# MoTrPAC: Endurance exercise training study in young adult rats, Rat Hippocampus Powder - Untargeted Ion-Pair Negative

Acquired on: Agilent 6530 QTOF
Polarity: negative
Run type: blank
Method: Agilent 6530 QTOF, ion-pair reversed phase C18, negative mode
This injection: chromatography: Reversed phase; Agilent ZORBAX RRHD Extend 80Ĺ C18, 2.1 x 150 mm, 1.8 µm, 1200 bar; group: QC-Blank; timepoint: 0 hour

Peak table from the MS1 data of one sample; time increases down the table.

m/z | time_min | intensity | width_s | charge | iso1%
616.934 | 6.81 | 1.5e3 | 30 | - | -
574.954 | 6.81 | 1.4e3 | 32 | - | -
538.997 | 6.81 | 1.1e3 | 34 | - | -
614.976 | 6.81 | 1.1e3 | 24 | - | -
490.986 | 6.81 | 1.0e3 | 43 | - | -
627.015 | 6.81 | 9.5e2 | 32 | - | -
692.929 | 6.81 | 7.9e2 | 15 | - | -
774.935 | 6.81 | 6.6e2 | 12 | - | -
788.952 | 6.82 | 1.2e3 | 90 | - | -
558.945 | 6.82 | 1.1e3 | 9 | - | -
818.889 | 6.82 | 7.6e2 | 17 | - | -
643.944 | 6.82 | 6.8e2 | 13 | - | -
1053.948 | 6.82 | 6.7e2 | 13 | - | -
625.942 | 6.82 | 5.8e2 | 15 | - | -
624.947 | 6.84 | 1.6e3 | 20 | - | -
606.967 | 6.84 | 1.4e3 | 18 | - | -
764.940 | 6.84 | 1.2e3 | 32 | - | -
728.964 | 6.84 | 1.1e3 | 58 | - | -
712.966 | 6.84 | 9.8e2 | 54 | - | -
554.873 | 6.84 | 7.9e2 | 13 | - | -
878.860 | 6.84 | 5.6e2 | 10 | - | -
706.950 | 6.86 | 1.3e3 | 46 | - | -
702.916 | 6.86 | 1.2e3 | 13 | - | -
701.921 | 6.86 | 7.4e2 | 13 | - | -
717.011 | 6.86 | 6.8e2 | 25 | - | -
636.883 | 6.87 | 9.7e2 | 5 | - | -
635.008 | 6.87 | 8.1e2 | 13 | - | -
258.993 | 6.87 | 6.9e2 | 10 | - | -
610.901 | 6.87 | 6.7e2 | 8 | - | -
114.934 | 6.87 | 6.4e2 | 11 | - | -
158.940 | 6.87 | 5.9e2 | 12 | - | -
766.922 | 6.89 | 7.7e2 | 10 | - | -
666.950 | 6.89 | 7.4e2 | 19 | - | -
650.934 | 6.91 | 6.8e2 | 9 | - | -
928.938 | 6.91 | 6.2e2 | 15 | - | -
750.922 | 6.91 | 6.0e2 | 9 | - | -
576.935 | 6.92 | 1.4e3 | 10 | - | -
751.921 | 6.92 | 5.5e2 | 11 | - | -
952.960 | 6.92 | 5.5e2 | 5 | - | -
762.962 | 6.94 | 1.1e3 | 7 | - | -
572.991 | 6.94 | 1.0e3 | 8 | - | -
688.970 | 6.94 | 8.7e2 | 41 | - | -
552.884 | 6.94 | 8.2e2 | 6 | - | -
906.912 | 6.94 | 7.9e2 | 9 | - | -
703.904 | 6.94 | 7.4e2 | 10 | - | -
508.957 | 6.94 | 5.9e2 | 7 | - | -
481.989 | 6.96 | 8.5e2 | 12 | - | -
663.990 | 6.96 | 8.3e2 | 7 | - | -
734.895 | 6.96 | 8.2e2 | 7 | - | -
1040.043 | 6.96 | 6.3e2 | 10 | - | -
541.972 | 6.96 | 6.2e2 | 7 | - | -
800.927 | 6.96 | 6.0e2 | 7 | - | -
477.143 | 6.96 | 5.9e2 | 7 | - | -
758.919 | 6.97 | 1.0e3 | 22 | - | -
674.950 | 6.97 | 9.8e2 | 14 | - | -
547.991 | 6.97 | 6.6e2 | 9 | - | -
500.955 | 6.97 | 6.0e2 | 10 | - | -
536.917 | 6.99 | 9.2e2 | 32 | - | -
764.956 | 6.99 | 8.5e2 | 8 | - | -
476.968 | 6.99 | 7.9e2 | 9 | - | -
718.897 | 6.99 | 7.8e2 | 9 | - | -
557.972 | 6.99 | 5.8e2 | 10 | - | -
742.907 | 7.01 | 1.1e3 | 44 | - | -
464.016 | 7.01 | 7.6e2 | 24 | - | -
684.965 | 7.01 | 6.6e2 | 8 | - | -
886.955 | 7.01 | 6.0e2 | 13 | - | -
570.964 | 7.01 | 5.9e2 | 10 | - | -
922.922 | 7.01 | 5.7e2 | 7 | - | -
589.982 | 7.02 | 1.5e3 | 12 | - | -
782.923 | 7.02 | 1.2e3 | 8 | - | -
638.966 | 7.02 | 1.1e3 | 21 | - | -
176.989 | 7.02 | 1.1e3 | 9 | - | -
622.926 | 7.02 | 9.9e2 | 10 | - | -
822.936 | 7.02 | 9.0e2 | 15 | - | -
723.954 | 7.02 | 7.1e2 | 10 | - | -
492.936 | 7.02 | 6.4e2 | 6 | - | -
607.960 | 7.02 | 5.9e2 | 17 | - | -
699.936 | 7.02 | 5.7e2 | 10 | - | -
748.945 | 7.04 | 7.9e2 | 19 | - | -
500.966 | 7.04 | 6.6e2 | 10 | - | -
898.927 | 7.04 | 5.7e2 | 8 | - | -
610.910 | 7.04 | 5.5e2 | 5 | - | -
656.967 | 7.06 | 1.1e3 | 32 | - | -
600.947 | 7.06 | 1.0e3 | 9 | - | -
490.157 | 7.06 | 8.5e2 | 5 | - | -
692.922 | 7.06 | 7.4e2 | 5 | - | -
768.973 | 7.07 | 1.0e3 | 6 | - | -
520.974 | 7.07 | 7.3e2 | 9 | - | -
667.937 | 7.07 | 7.3e2 | 24 | - | -
590.978 | 7.07 | 6.9e2 | 8 | - | -
620.922 | 7.07 | 6.4e2 | 6 | - | -
912.949 | 7.07 | 5.4e2 | 8 | - | -
564.982 | 7.09 | 1.2e3 | 22 | - | -
798.930 | 7.09 | 8.4e2 | 9 | - | -
644.988 | 7.09 | 8.4e2 | 14 | - | -
635.009 | 7.09 | 7.4e2 | 15 | - | -
631.026 | 7.09 | 7.2e2 | 28 | - | -
543.008 | 7.09 | 6.6e2 | 17 | - | -
632.950 | 7.11 | 7.7e2 | 8 | - | -
554.878 | 7.12 | 7.3e2 | 16 | - | -
